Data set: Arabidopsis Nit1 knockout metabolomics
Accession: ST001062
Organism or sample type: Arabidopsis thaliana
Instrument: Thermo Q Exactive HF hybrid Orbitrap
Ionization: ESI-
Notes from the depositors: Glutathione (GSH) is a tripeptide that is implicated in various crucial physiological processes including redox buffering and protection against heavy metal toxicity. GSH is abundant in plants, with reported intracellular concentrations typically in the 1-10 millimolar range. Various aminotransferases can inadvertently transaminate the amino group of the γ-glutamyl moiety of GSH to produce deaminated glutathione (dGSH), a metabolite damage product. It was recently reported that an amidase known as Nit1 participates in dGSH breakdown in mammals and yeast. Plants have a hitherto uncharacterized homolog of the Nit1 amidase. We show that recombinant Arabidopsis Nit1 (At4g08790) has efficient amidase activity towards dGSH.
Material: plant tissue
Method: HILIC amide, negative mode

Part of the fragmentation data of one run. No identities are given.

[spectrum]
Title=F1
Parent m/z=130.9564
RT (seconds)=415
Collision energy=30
65.263,"78"
123.280,"100"

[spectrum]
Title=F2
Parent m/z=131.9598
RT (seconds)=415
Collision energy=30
62.828,"99"
71.030,"100"
71.897,"96"
77.617,"84"
114.074,"89"

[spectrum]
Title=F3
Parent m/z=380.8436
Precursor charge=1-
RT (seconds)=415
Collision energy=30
128.958,"100"
213.239,"3"

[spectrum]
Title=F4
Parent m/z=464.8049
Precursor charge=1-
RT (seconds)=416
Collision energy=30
128.958,"100"
212.920,"3"

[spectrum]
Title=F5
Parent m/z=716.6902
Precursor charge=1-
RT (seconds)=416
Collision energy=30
128.958,"100"
212.921,"8"
296.882,"24"
380.844,"4"

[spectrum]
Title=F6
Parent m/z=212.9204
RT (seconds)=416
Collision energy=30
128.958,"100"

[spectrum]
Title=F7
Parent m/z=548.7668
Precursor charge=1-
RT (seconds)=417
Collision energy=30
128.958,"100"
212.920,"7"
296.882,"8"

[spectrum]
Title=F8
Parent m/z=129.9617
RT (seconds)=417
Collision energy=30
57.060,"84"
62.995,"100"
113.950,"79"

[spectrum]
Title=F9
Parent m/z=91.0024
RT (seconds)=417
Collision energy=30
51.818,"100"
88.884,"86"

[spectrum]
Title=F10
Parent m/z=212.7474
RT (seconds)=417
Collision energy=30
128.958,"100"

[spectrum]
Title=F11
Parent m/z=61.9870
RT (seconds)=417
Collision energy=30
61.987,"100"

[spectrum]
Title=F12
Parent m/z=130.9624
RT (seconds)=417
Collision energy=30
61.041,"97"
61.997,"95"
91.101,"97"
124.057,"100"

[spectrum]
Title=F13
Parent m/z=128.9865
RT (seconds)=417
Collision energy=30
50.519,"100"
53.952,"77"
55.167,"88"
114.288,"87"

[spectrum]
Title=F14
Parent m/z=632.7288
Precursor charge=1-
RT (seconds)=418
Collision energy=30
128.958,"100"
212.921,"7"
296.883,"16"

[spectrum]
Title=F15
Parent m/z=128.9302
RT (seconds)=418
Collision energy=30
53.288,"87"
67.685,"73"
80.605,"87"
93.648,"87"
115.881,"100"

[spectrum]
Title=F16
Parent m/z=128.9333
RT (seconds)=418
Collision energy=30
68.341,"95"
92.544,"100"
98.561,"95"

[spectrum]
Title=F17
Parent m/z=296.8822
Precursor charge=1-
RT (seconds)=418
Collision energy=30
128.958,"100"
213.950,"4"

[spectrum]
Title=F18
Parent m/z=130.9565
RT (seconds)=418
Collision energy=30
55.469,"85"
56.064,"81"
62.322,"85"
64.836,"83"
83.084,"100"
101.194,"93"
127.487,"92"

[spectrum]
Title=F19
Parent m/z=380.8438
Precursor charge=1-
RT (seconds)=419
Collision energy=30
128.958,"100"

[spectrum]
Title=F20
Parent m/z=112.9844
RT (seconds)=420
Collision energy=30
111.217,"100"

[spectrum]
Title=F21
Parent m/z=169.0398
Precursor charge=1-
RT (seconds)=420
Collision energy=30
57.396,"1"
78.202,"1"
169.040,"100"

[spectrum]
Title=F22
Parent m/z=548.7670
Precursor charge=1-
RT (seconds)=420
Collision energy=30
128.958,"100"
212.920,"6"
296.882,"8"

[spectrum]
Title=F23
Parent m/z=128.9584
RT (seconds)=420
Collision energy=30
55.486,"86"
57.033,"100"
78.461,"92"

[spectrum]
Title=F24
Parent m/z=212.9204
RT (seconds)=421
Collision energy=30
64.969,"8"
108.139,"5"
128.958,"100"
149.116,"6"

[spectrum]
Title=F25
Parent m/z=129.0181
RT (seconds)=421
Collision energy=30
64.028,"76"
92.953,"78"
110.333,"100"

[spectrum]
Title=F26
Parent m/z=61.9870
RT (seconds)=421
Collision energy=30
61.987,"100"

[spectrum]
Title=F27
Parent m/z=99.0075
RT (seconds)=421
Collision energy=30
56.023,"9"
71.013,"100"
99.007,"23"

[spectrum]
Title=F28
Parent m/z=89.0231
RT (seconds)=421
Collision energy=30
53.487,"20"
71.013,"27"
78.564,"17"
83.522,"17"
89.023,"100"

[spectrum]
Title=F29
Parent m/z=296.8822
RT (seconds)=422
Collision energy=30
128.958,"100"

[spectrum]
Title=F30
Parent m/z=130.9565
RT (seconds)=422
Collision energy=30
57.178,"100"
61.656,"85"
92.615,"96"

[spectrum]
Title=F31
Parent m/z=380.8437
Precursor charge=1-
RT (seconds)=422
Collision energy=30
128.958,"100"
321.121,"3"

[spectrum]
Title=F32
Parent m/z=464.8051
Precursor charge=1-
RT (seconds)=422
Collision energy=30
128.958,"100"
212.921,"4"

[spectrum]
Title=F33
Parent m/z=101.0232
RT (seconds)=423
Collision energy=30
55.018,"99"
56.984,"67"
59.013,"100"
59.987,"80"
73.028,"91"

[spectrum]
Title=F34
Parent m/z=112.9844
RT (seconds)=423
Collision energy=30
57.023,"55"
85.028,"100"

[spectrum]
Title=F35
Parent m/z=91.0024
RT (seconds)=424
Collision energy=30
61.872,"82"
76.559,"87"
77.687,"100"

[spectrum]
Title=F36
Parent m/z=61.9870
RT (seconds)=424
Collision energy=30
61.987,"100"

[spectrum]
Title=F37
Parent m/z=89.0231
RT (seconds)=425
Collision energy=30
59.013,"30"
66.927,"21"
71.013,"35"
89.023,"100"

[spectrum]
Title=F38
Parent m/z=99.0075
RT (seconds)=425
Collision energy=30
54.061,"10"
71.012,"100"
78.964,"19"
99.007,"15"

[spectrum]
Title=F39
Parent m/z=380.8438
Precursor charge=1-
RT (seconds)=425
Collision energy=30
128.958,"100"
130.086,"3"

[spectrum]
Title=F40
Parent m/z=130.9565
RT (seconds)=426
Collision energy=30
85.028,"100"
99.107,"87"
113.024,"95"
